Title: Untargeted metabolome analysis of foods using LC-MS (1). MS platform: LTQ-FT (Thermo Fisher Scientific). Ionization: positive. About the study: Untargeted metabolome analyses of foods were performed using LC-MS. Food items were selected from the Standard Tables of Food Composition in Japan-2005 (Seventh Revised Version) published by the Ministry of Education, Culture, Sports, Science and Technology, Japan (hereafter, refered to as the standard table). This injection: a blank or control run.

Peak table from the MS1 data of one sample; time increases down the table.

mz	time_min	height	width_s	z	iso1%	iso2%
690.490	85.92	5.0e3	15	-	-	-
552.396	85.92	3.0e3	11	-	-	-
394.571	85.92	2.5e3	17	-	-	-
342.254	85.92	2.5e3	9	-	-	-
378.248	85.96	2.6e3	53	-	-	-
357.245	85.96	2.6e3	49	-	-	-
552.424	86.00	4.0e3	23	-	-	-
399.254	86.00	3.3e3	36	-	-	-
281.247	86.00	3.1e3	13	-	-	-
789.162	86.03	4.8e3	26	-	-	-
552.417	86.03	4.2e3	19	-	-	-
394.587	86.03	3.8e3	22	-	-	-
424.939	86.03	3.8e3	22	-	-	-
460.349	86.03	2.8e3	17	-	-	-
502.198	86.03	2.7e3	11	-	-	-
690.506	86.07	5.1e3	17	-	-	-
613.787	86.07	4.5e3	11	-	-	-
552.407	86.07	3.3e3	24	-	-	-
424.930	86.07	2.7e3	11	-	-	-
364.269	86.10	4.7e3	193	-	-	-
558.134	86.14	4.5e3	19	1	30	32
422.293	86.14	4.2e3	87	1	31	-
535.838	86.14	4.2e3	17	-	-	-
311.222	86.14	4.2e3	30	-	-	-
281.247	86.14	3.1e3	19	-	-	-
249.206	86.14	2.8e3	26	-	-	-
283.263	86.18	3.5e3	21	-	-	-
789.207	86.21	3.9e3	11	-	-	-
552.452	86.21	3.6e3	17	-	-	-
360.274	86.21	2.9e3	128	-	-	-
342.254	86.21	2.8e3	11	-	-	-
424.965	86.21	2.7e3	15	-	-	-
392.287	86.21	2.7e3	58	-	-	-
394.609	86.21	2.7e3	17	-	-	-
613.824	86.28	5.6e3	19	-	-	-
552.443	86.28	3.7e3	19	-	-	-
920.724	86.28	2.6e3	17	-	-	-
345.282	86.32	3.1e3	30	1	32	-
328.274	86.35	2.6e3	26	-	-	-
471.246	86.43	5.5e3	9	1	18	-
